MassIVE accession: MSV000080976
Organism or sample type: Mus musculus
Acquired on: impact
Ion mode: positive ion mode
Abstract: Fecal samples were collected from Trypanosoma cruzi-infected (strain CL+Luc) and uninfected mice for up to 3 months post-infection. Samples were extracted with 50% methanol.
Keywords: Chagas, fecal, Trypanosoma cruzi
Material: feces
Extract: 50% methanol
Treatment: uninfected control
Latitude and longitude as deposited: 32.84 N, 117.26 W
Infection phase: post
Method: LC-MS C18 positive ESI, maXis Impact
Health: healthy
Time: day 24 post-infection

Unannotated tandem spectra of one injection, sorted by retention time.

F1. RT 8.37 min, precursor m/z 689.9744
MZ|INTENSITY
99.0860|292
103.0449|297
117.0962|999
175.1368|782
186.1283|347
233.1783|467
375.2003|300
389.2519|308
433.2440|306
447.2943|290
491.2848|350
607.3695|387
663.4501|283
665.4073|404

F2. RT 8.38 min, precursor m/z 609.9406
MZ|INTENSITY
117.0957|934
131.0763|346
133.0896|283
175.1371|573
233.1799|473
313.1986|341
331.2172|340
369.3565|283
389.2547|940
447.2967|999
505.3340|543
563.3754|474
606.3870|303
606.7231|456

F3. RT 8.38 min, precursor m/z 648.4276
MZ|INTENSITY
117.0972|67
131.0756|89
175.1370|49
447.2952|61
586.3926|64
586.7290|58
612.4177|245
612.9197|197
613.4164|112
645.4251|168
645.7512|146
646.0892|74
646.4252|70
648.4282|999

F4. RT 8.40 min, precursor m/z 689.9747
MZ|INTENSITY
103.0441|415
117.0961|999
133.0902|316
157.1261|436
175.1391|514
375.2019|469
433.2422|474
447.2976|337
505.3372|324
549.3317|354
607.3663|303
665.4064|558
686.4690|524
686.9653|421

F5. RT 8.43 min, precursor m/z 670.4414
MZ|INTENSITY
117.0963|60
157.1270|17
175.1371|28
233.1798|22
389.2167|36
389.2551|24
447.2619|25
505.3014|25
505.3317|20
563.3434|20
621.3849|19
641.4360|33
641.9410|25
670.4395|999

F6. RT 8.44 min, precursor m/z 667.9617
MZ|INTENSITY
117.0948|721
157.1266|421
175.1374|589
233.1795|609
389.2506|391
447.2638|417
447.2914|440
505.2991|374
621.3839|304
641.4338|525
664.4523|373
664.7665|999
665.1027|951
665.4258|653

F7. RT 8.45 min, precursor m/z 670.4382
MZ|INTENSITY
117.0595|30
117.0962|53
175.1367|33
313.2010|14
389.2163|32
389.2516|29
447.2589|40
447.2943|33
505.3014|28
563.3397|28
621.3818|29
641.4316|35
641.9371|26
670.4393|999

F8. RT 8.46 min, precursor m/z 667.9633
MZ|INTENSITY
117.0596|204
117.0959|572
175.1380|303
233.1790|243
389.2173|221
447.2578|289
447.2918|234
505.2962|316
563.3469|225
641.4377|317
664.7659|706
665.0972|999
665.4347|613
665.7673|395

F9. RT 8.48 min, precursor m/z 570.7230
MZ|INTENSITY
89.0657|593
99.0860|380
117.0958|777
133.0936|451
175.1385|748
331.2124|487
371.2446|454
389.2547|467
393.2135|664
440.2632|412
447.2959|838
498.3166|512
505.3363|999
567.3430|780

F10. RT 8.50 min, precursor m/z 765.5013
MZ|INTENSITY
99.0857|30
103.0443|32
117.0962|82
157.1085|35
175.1369|57
186.1274|30
347.1699|26
389.2522|39
405.2113|34
447.2932|34
505.3355|29
637.3780|33
753.4651|43
765.5009|999

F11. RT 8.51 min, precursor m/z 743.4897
MZ|INTENSITY
117.0961|75
157.1084|29
175.1374|55
186.1291|38
233.1776|30
313.2033|26
389.2502|27
419.2227|31
447.2938|44
505.3363|33
593.3508|33
651.3920|27
709.4369|33
743.4869|999

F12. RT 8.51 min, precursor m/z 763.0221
MZ|INTENSITY
99.0858|436
103.0431|355
115.0804|299
117.0958|999
157.1079|366
175.1375|844
186.1281|316
233.1782|389
389.2567|335
447.2966|277
637.3755|311
695.4196|288
753.4594|425
759.5088|361

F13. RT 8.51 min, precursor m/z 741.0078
MZ|INTENSITY
99.0857|309
117.0963|999
157.1274|270
175.1371|607
233.1784|476
313.2038|255
389.2520|387
447.2956|452
505.3336|224
593.3577|252
621.4204|242
651.3877|253
709.4346|225
737.4828|228

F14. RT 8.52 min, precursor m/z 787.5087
MZ|INTENSITY
99.0857|63
115.0814|55
117.0961|137
157.1256|37
158.0776|33
175.1378|90
233.1796|39
313.2020|39
331.2144|37
389.2533|33
447.2978|35
623.3628|45
739.4410|37
787.5136|999

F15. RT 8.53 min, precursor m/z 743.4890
MZ|INTENSITY
99.0859|36
117.0964|67
157.1092|28
157.1264|26
175.1373|42
186.1288|27
233.1776|31
361.1849|31
389.2547|45
447.2918|33
477.2689|30
505.3366|36
535.3060|29
743.4874|999

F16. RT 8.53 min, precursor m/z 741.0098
MZ|INTENSITY
99.0872|331
103.0447|384
117.0955|999
157.1075|398
157.1275|482
175.1381|857
186.1284|384
233.1779|665
331.2116|332
389.2548|500
447.2961|431
505.3369|332
709.4358|524
737.5012|541

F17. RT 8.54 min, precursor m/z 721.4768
MZ|INTENSITY
103.0452|26
117.0964|78
157.1083|23
157.1262|27
175.1366|25
186.1285|25
233.1777|28
389.2527|34
433.2417|28
491.2823|24
505.3384|22
607.3690|28
665.4130|23
721.4740|999

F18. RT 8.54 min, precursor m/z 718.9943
MZ|INTENSITY
103.0441|478
117.0959|790
157.1259|589
175.1371|999
186.1293|376
233.1803|374
375.2023|331
389.2552|430
433.2436|544
447.2939|386
491.2852|356
549.3246|419
607.3654|423
665.4103|331

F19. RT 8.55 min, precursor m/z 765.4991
MZ|INTENSITY
87.0504|30
103.0455|31
117.0964|112
157.1055|38
175.1376|59
186.1279|45
233.1800|35
313.1969|31
389.2527|44
447.2964|43
463.2595|31
695.4243|51
753.4526|37
765.4998|999

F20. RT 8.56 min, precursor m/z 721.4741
MZ|INTENSITY
117.0966|55
157.1092|33
157.1263|32
175.1377|50
186.1280|22
233.1785|28
375.2018|29
389.2535|36
433.2407|21
447.2940|24
549.3273|21
607.3672|22
665.4132|22
721.4742|999

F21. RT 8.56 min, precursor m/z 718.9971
MZ|INTENSITY
103.0445|611
115.0810|399
117.0958|999
157.1271|539
175.1367|775
186.1277|302
233.1799|695
389.2536|425
433.2421|490
447.2931|334
491.2866|626
549.3265|382
607.3701|440
665.4079|386

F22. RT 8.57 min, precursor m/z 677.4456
MZ|INTENSITY
117.0963|99
131.0752|121
175.1378|121
389.2537|89
447.2928|83
461.2769|59
620.0781|56
641.4382|364
641.9406|270
642.4408|169
674.0967|89
674.4303|170
674.7721|89
677.4473|999

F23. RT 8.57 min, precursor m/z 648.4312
MZ|INTENSITY
117.0955|163
133.0902|78
175.1375|90
233.1780|73
331.2079|59
389.2531|95
447.2890|87
505.3323|99
591.0593|88
612.4175|231
612.9195|156
627.3586|73
645.4653|73
648.4271|999

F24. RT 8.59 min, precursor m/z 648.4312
MZ|INTENSITY
99.0866|54
117.0958|93
175.1374|77
313.2037|49
389.2508|64
447.2932|75
505.3360|64
612.4177|299
612.9214|220
613.4190|89
613.9144|47
645.4133|72
646.4741|50
648.4283|999

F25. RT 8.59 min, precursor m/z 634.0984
MZ|INTENSITY
115.0817|295
117.0963|755
157.1261|346
175.1380|577
233.1769|323
313.2013|255
331.2106|286
389.2542|999
390.2596|237
447.2935|967
448.2989|369
505.3347|562
563.3800|519
621.4226|477

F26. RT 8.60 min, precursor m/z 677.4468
MZ|INTENSITY
117.0958|95
131.0765|99
175.1367|101
313.1984|77
389.2546|71
641.4352|428
641.9417|231
642.4421|150
674.0966|202
674.4324|316
674.7675|198
675.0901|92
675.4374|83
677.4499|999

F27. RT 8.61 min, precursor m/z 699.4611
MZ|INTENSITY
117.0598|32
117.0958|67
157.1078|21
157.1277|23
175.1383|47
233.1796|22
389.2193|33
447.2706|31
505.3016|28
563.3445|30
621.3855|41
670.4597|31
679.4206|30
699.4604|999

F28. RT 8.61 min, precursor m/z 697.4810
MZ|INTENSITY
115.0813|266
117.0960|853
133.0906|264
157.1262|264
175.1362|999
233.1790|244
389.2192|339
389.2517|374
447.2567|336
505.3256|275
621.3860|306
670.4557|358
670.9622|318
679.4255|242

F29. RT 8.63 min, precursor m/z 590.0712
MZ|INTENSITY
87.0504|395
117.0965|999
157.1275|482
175.1376|909
233.1795|412
313.2024|559
331.2092|659
389.2527|895
393.2125|414
447.2904|754
451.2511|461
505.3342|568
567.3343|587
587.5513|532

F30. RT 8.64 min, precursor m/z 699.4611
MZ|INTENSITY
117.0961|86
175.1370|41
186.1288|27
389.2217|29
389.2536|31
447.2595|32
447.3006|31
505.3088|29
563.3446|24
621.3821|23
670.4579|29
670.9594|23
679.4269|19
699.4608|999

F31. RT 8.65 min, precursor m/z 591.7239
MZ|INTENSITY
89.0648|52
117.0958|163
175.1351|70
313.2000|63
331.2109|74
389.2526|75
393.2078|65
440.2695|47
447.2939|148
469.2932|55
505.3322|92
563.3822|47
567.3405|65
591.7217|999

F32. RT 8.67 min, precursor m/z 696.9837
MZ|INTENSITY
99.0860|318
115.0810|365
117.0596|350
117.0963|999
175.1374|674
331.2117|335
389.2517|484
447.2613|487
447.2950|442
563.3409|341
670.4564|378
670.9561|391
693.4835|599
693.9826|435

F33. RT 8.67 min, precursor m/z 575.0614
MZ|INTENSITY
99.0864|384
117.0967|810
175.1378|590
233.1803|301
313.2014|467
331.2069|301
349.1878|316
371.2403|396
389.2520|999
447.2950|695
448.2923|308
505.3325|808
523.3091|313
563.3821|363

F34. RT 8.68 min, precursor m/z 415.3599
MZ|INTENSITY
111.1215|38
123.0879|41
151.0804|999
152.0833|118
165.0980|41
177.0924|55
191.1099|202
240.9191|33

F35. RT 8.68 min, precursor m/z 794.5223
MZ|INTENSITY
103.0448|30
117.0960|65
157.1261|34
175.1376|62
186.1282|42
233.1801|32
389.2510|39
447.2942|35
505.3319|30
563.3773|29
579.3308|29
753.4577|48
791.5117|30
794.5223|999

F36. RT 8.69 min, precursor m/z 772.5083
MZ|INTENSITY
99.0869|27
117.0953|75
157.1268|31
175.1370|54
186.1287|36
233.1770|34
389.2546|27
419.2256|27
447.2973|43
477.2713|28
505.3357|27
651.3906|30
767.4794|29
772.5081|999

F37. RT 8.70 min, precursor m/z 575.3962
MZ|INTENSITY
115.0800|368
117.0956|501
175.1368|593
313.1992|505
331.2121|402
349.1863|390
389.2518|791
418.2563|297
447.2921|999
448.2968|311
465.2719|395
505.3352|652
523.3109|354
573.3609|288

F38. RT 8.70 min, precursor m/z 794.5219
MZ|INTENSITY
99.0860|40
103.0446|40
117.0959|67
157.1101|34
157.1273|55
175.1385|43
186.1283|61
313.2022|33
331.2098|31
447.2951|65
505.3373|30
637.3768|33
695.4221|48
794.5219|999

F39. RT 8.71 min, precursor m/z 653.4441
MZ|INTENSITY
87.0512|318
89.0655|329
115.0790|545
117.0964|842
133.0916|999
175.1375|702
177.1177|355
233.1782|280
389.2502|422
396.2397|285
595.3981|656
650.0826|403
650.4212|477
651.4304|340

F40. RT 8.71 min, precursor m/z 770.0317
MZ|INTENSITY
99.0854|288
115.0808|291
117.0963|999
157.1269|344
175.1375|916
186.1281|320
233.1782|338
389.2524|340
447.2950|344
505.3357|337
593.3495|287
651.3900|325
709.4350|336
767.4810|438

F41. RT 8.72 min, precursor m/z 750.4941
MZ|INTENSITY
117.0960|61
175.1384|36
186.1273|30
233.1793|36
389.2514|41
447.2936|36
549.3259|33
665.4102|30
723.4523|41
747.4870|107
747.8229|97
748.1554|82
748.4902|43
750.4944|999

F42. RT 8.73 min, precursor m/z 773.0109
MZ|INTENSITY
103.0443|43
117.0962|87
157.1251|34
175.1371|73
186.1282|50
233.1791|44
389.2532|45
419.2253|33
447.2953|60
477.2700|38
563.3777|29
709.4367|31
767.4779|41
773.0097|999

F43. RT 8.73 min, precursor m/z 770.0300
MZ|INTENSITY
115.0798|304
117.0963|999
157.1266|394
175.1372|980
233.1778|369
331.2118|278
361.1859|264
389.2513|302
447.2943|488
593.3517|293
709.4405|367
766.5152|599
767.0152|283
767.4805|254

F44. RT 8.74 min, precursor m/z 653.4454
MZ|INTENSITY
89.0654|273
99.0854|322
108.0917|266
115.0787|327
117.0960|999
133.0911|319
175.1359|539
233.1807|263
389.2542|439
447.2921|419
505.3353|337
563.3781|373
641.3775|341
651.4245|315

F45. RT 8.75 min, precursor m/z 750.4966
MZ|INTENSITY
117.0960|67
175.1367|46
233.1787|36
389.2543|42
447.2944|38
491.2880|35
563.3779|31
607.3694|37
723.4570|31
747.4837|95
747.8197|117
748.1544|67
748.4858|30
750.4952|999

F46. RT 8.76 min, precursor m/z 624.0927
MZ|INTENSITY
87.0498|181
89.0654|166
115.0791|137
117.0956|378
133.0906|345
175.1380|318
233.1766|135
331.2115|188
389.2549|154
447.2975|191
607.3998|180
620.7285|129
621.4094|194
622.0276|999

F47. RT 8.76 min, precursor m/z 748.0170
MZ|INTENSITY
99.0856|134
115.0808|129
117.0966|431
175.1371|231
233.1780|193
389.2505|190
447.2964|160
491.2845|134
723.4543|188
744.8431|796
745.1800|999
745.5151|625
745.8467|404
746.1816|125

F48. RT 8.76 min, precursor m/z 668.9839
MZ|INTENSITY
117.0959|872
157.1256|236
175.1369|556
233.1778|338
331.2121|372
371.2437|266
389.2534|702
447.2944|999
505.3346|733
506.3401|266
563.3759|432
564.3824|231
621.4178|443
622.4233|221

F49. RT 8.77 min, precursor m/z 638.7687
MZ|INTENSITY
117.0952|738
133.0916|504
175.1366|351
177.1159|400
233.1766|370
313.2009|414
389.2545|999
447.2959|598
481.2643|383
505.3326|568
539.3035|383
563.3725|351
597.3472|369
621.4240|349

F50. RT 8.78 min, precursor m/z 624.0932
MZ|INTENSITY
117.0965|488
133.0907|354
175.1372|366
233.1782|183
313.2016|191
331.2119|165
389.2538|322
437.2422|214
447.2950|372
505.3363|350
563.3747|189
611.3548|222
621.4143|201
622.0309|999

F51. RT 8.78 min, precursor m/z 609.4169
MZ|INTENSITY
87.0496|248
117.0968|999
133.0905|505
175.1383|261
233.1787|284
389.2553|530
393.2151|251
405.2547|269
447.2942|447
505.3361|373
507.3176|250
563.3647|383
581.3218|260
606.3968|521

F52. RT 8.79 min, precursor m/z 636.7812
MZ|INTENSITY
117.0965|999
175.1375|699
177.1141|420
233.1787|411
389.2527|753
447.2945|881
484.2988|416
505.3416|595
563.3760|469
610.7291|439
611.0648|469
621.4169|506
634.7402|737
635.0699|577

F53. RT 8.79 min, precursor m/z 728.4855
MZ|INTENSITY
99.0863|30
117.0963|83
175.1378|57
186.1277|32
233.1806|39
389.2168|35
389.2550|34
447.2641|35
505.3058|32
505.3394|32
563.3728|33
679.4246|29
703.7947|30
728.4819|999

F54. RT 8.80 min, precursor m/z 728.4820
MZ|INTENSITY
117.0603|31
117.0963|69
175.1370|55
233.1796|30
389.2533|51
447.2627|42
447.2924|41
505.3082|31
505.3336|41
563.3461|26
621.3863|28
679.4274|31
699.4853|33
728.4822|999

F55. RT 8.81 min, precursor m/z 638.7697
MZ|INTENSITY
115.0798|394
117.0975|681
133.0926|435
175.1381|707
313.2023|470
389.2540|822
447.2933|999
455.2752|462
481.2649|410
505.3378|742
563.3752|547
597.3463|536
621.4246|519
635.3999|559

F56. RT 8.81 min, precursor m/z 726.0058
MZ|INTENSITY
99.0862|389
115.0807|440
117.0616|340
117.0964|999
157.1274|410
175.1375|717
233.1781|460
389.2164|357
389.2541|415
447.2937|445
505.2978|462
505.3349|376
563.3690|405
621.3879|469

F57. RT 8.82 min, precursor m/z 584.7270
MZ|INTENSITY
117.0972|257
175.1370|178
299.1425|651
313.2063|152
331.2148|177
389.2509|307
447.2971|209
505.3382|243
563.3885|152
581.3846|808
581.7214|738
582.0483|369
582.3750|999
582.8735|496

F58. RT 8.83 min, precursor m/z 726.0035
MZ|INTENSITY
117.0588|463
117.0961|999
157.1260|619
175.1376|655
313.2028|341
389.2546|488
447.2558|353
447.2907|454
505.3272|398
563.3486|335
621.3898|380
679.4211|474
699.4788|323
722.4913|490

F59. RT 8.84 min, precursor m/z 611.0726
MZ|INTENSITY
117.0963|116
175.1377|102
313.2019|72
371.2431|53
389.2538|106
393.2105|71
440.2726|61
447.2944|134
451.2569|61
498.3119|56
505.3349|87
527.3284|54
567.3353|55
611.0694|999

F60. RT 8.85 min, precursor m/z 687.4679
MZ|INTENSITY
89.0654|592
99.0856|540
117.0965|999
133.0905|836
144.0821|623
157.1253|376
166.0941|402
175.1372|672
177.1173|595
595.3706|402
629.7535|359
639.3953|346
684.4304|507
685.4487|391

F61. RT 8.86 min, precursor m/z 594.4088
MZ|INTENSITY
117.0966|844
133.0909|361
157.1283|338
175.1375|665
313.2025|524
331.2101|537
349.1844|334
389.2510|939
407.2283|448
447.2935|999
505.3334|773
523.3107|420
563.3724|470
581.3536|666

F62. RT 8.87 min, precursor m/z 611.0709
MZ|INTENSITY
87.0501|51
117.0967|103
133.0910|50
175.1389|68
331.2123|81
389.2514|122
393.2146|66
447.2953|110
448.2997|46
451.2534|49
505.3382|81
563.3730|63
567.3365|45
611.0692|999

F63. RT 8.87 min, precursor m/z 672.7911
MZ|INTENSITY
87.0500|51
115.0804|43
117.0962|82
133.0899|92
175.1371|89
177.1165|54
349.1856|45
419.2576|40
563.3831|41
615.0865|42
669.4488|139
669.9527|194
670.4581|999
670.9609|784

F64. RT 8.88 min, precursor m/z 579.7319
MZ|INTENSITY
87.0516|322
117.0957|927
133.0898|333
175.1387|307
305.1607|273
313.2035|399
363.1979|303
389.2531|716
447.2939|999
479.2844|240
505.3358|533
512.3240|272
537.3267|310
563.3736|415

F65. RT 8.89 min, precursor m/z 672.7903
MZ|INTENSITY
87.0498|53
89.0650|49
117.0961|149
133.0912|133
157.1270|52
175.1386|102
177.1194|68
389.2500|50
447.2973|52
669.4459|165
669.7748|46
669.9514|142
670.4576|999
670.9598|688

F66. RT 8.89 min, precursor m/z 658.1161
MZ|INTENSITY
87.0502|457
89.0656|479
99.0852|580
115.0806|574
117.0960|999
133.0897|874
144.0822|410
157.1289|380
175.1374|696
177.1168|539
389.2508|453
419.2637|431
447.2941|476
655.0934|388

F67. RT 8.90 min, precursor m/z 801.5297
MZ|INTENSITY
99.0849|34
117.0956|69
157.1078|37
157.1261|27
175.1365|49
186.1291|34
233.1809|29
419.2273|35
447.2936|47
563.3790|32
593.3496|28
709.4318|39
767.4771|39
801.5276|999

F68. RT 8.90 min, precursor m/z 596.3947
MZ|INTENSITY
87.0510|51
117.0973|147
175.1355|50
233.1768|57
313.1979|69
331.2116|70
389.2524|142
447.2929|142
476.2969|70
505.3354|123
523.3143|71
563.3748|108
581.3568|79
596.3955|999

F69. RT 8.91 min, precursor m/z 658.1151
MZ|INTENSITY
87.0507|472
89.0652|619
99.0862|427
115.0807|487
117.0958|999
133.0910|885
166.0952|401
175.1389|626
177.1171|640
233.1793|552
389.2541|529
447.2917|638
505.3334|486
563.3795|383

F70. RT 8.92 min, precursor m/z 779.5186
MZ|INTENSITY
117.0958|85
157.1286|31
175.1374|73
186.1280|47
389.2534|36
433.2424|29
447.2930|51
491.2865|27
505.3346|27
549.3250|32
563.3801|28
607.3701|32
723.4530|36
779.5163|999

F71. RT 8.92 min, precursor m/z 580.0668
MZ|INTENSITY
99.0843|231
117.0957|459
175.1366|317
233.1805|219
299.1412|999
313.2017|360
331.2148|220
363.2037|241
389.2536|716
396.2467|198
447.2937|672
505.3377|493
512.3278|252
563.3801|412

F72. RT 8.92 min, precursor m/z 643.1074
MZ|INTENSITY
89.0656|466
117.0958|999
133.0903|547
157.1284|431
175.1379|690
177.1177|538
233.1803|308
389.2529|552
421.2440|300
447.2892|329
505.3409|366
640.0881|537
640.4156|424
641.4370|329

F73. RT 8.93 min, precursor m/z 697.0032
MZ|INTENSITY
115.0801|332
117.0957|999
157.1090|371
157.1273|423
175.1379|725
186.1293|407
233.1797|453
331.2123|251
389.2540|608
447.2950|806
505.3377|574
563.3790|580
621.4193|439
679.4602|351

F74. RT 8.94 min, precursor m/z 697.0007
MZ|INTENSITY
115.0813|258
117.0969|999
157.1239|310
175.1376|779
186.1297|312
233.1781|448
313.2014|327
331.2117|280
389.2542|695
447.2947|900
505.3365|655
563.3762|562
621.4163|551
679.4595|326

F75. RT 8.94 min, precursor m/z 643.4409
MZ|INTENSITY
89.0661|444
115.0808|521
117.0958|999
133.0906|951
157.1269|492
175.1375|951
177.1168|660
313.1996|430
389.2529|731
433.2742|423
447.2940|509
505.3339|426
563.3763|529
640.4116|605

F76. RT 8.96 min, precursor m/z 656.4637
MZ|INTENSITY
99.0859|424
117.0957|999
133.0909|560
175.1385|729
177.1188|466
331.2091|361
389.2558|701
447.2969|816
505.3324|667
563.3762|520
597.3407|347
654.0879|499
654.4227|852
654.7542|382

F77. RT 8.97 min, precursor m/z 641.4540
MZ|INTENSITY
99.0871|345
117.0969|780
133.0918|487
157.1281|350
175.1383|945
233.1769|388
389.2531|630
447.2943|999
505.3378|683
520.3245|333
563.3762|595
611.3603|532
621.4214|531
639.4069|658

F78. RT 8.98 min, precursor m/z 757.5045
MZ|INTENSITY
115.0808|31
117.0960|87
175.1368|63
233.1804|36
389.2518|62
447.2918|53
505.2987|40
505.3363|47
563.3420|36
563.3763|35
621.3832|30
679.4301|43
737.4689|53
757.5032|999

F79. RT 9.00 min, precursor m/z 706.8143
MZ|INTENSITY
99.0858|412
115.0810|367
117.0963|999
133.0908|741
144.0825|350
157.1275|469
175.1382|651
177.1173|427
233.1789|426
349.1851|344
505.3328|308
670.4604|680
670.9551|303
704.4616|293

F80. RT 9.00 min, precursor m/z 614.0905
MZ|INTENSITY
89.0642|368
117.0957|899
133.0910|442
175.1360|538
313.2016|357
349.1884|385
355.0732|458
389.2470|656
447.2912|584
505.3322|650
563.3759|480
611.0672|473
611.3920|999
611.8921|929

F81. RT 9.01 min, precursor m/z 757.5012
MZ|INTENSITY
117.0961|88
157.1264|40
175.1367|76
186.1298|46
233.1785|44
389.2535|59
447.2622|39
447.2941|61
505.3336|49
563.3779|39
621.3857|36
679.4217|37
737.4756|48
757.5036|999

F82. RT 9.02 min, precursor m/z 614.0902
MZ|INTENSITY
117.0952|999
133.0899|367
175.1359|723
313.2022|321
331.2098|441
349.1870|330
355.0724|346
389.2483|738
447.2906|839
505.3336|632
563.3766|503
581.3546|473
611.3945|859
611.8914|699

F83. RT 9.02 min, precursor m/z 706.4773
MZ|INTENSITY
89.0650|388
99.0860|311
115.0804|213
117.0954|634
133.0905|569
157.1278|232
175.1362|497
177.1153|414
233.1789|225
447.2894|206
637.4156|202
648.7722|254
703.4564|254
706.4691|999

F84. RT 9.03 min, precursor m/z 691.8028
MZ|INTENSITY
99.0859|427
115.0805|376
117.0965|999
133.0907|536
157.1266|329
175.1360|558
177.1168|358
233.1778|376
389.2509|561
447.2938|479
505.3351|302
679.4617|305
688.7834|471
689.1098|317

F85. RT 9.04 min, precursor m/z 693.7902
MZ|INTENSITY
89.0660|73
99.0855|87
117.0960|158
133.0907|142
157.1271|70
175.1377|113
177.1168|64
233.1795|79
389.2513|80
393.2111|66
447.2935|67
505.3318|100
563.3784|62
693.7905|999

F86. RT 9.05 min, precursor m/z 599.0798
MZ|INTENSITY
117.0962|954
133.0918|317
157.1270|368
175.1382|640
233.1765|288
313.2004|287
331.2126|452
389.2536|999
447.2950|694
505.3380|523
537.3279|305
563.3808|560
595.3694|364
596.3865|384

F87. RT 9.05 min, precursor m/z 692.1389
MZ|INTENSITY
87.0507|259
89.0659|307
99.0858|403
115.0788|405
117.0969|999
133.0905|596
157.1285|311
175.1370|722
177.1168|442
233.1771|342
389.2475|385
447.2932|364
505.3368|371
689.1151|372

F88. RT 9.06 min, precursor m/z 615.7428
MZ|INTENSITY
115.0801|43
117.0967|137
133.0902|49
175.1379|75
331.2113|49
349.1871|52
389.2514|136
418.2593|46
447.2910|143
476.2949|58
505.3374|103
563.3741|87
581.3509|55
615.7405|999

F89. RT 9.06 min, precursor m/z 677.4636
MZ|INTENSITY
87.0510|362
99.0860|411
115.0804|303
117.0963|999
133.0899|473
157.1273|293
175.1380|540
177.1170|314
233.1785|278
463.2894|293
565.3605|277
593.3907|302
623.3984|333
651.4303|289

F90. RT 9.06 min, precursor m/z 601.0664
MZ|INTENSITY
99.0848|48
117.0963|112
133.0904|53
175.1369|61
389.2529|132
425.2657|60
447.2960|103
454.2824|45
483.3091|50
505.3360|123
506.3417|49
537.3278|52
563.3752|51
601.0660|999

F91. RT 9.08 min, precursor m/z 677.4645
MZ|INTENSITY
87.0500|456
89.0658|516
99.0855|541
115.0814|341
117.0960|999
133.0908|796
144.0818|567
157.1268|470
175.1373|799
177.1177|552
389.2510|437
447.2935|430
505.3322|435
667.4160|359
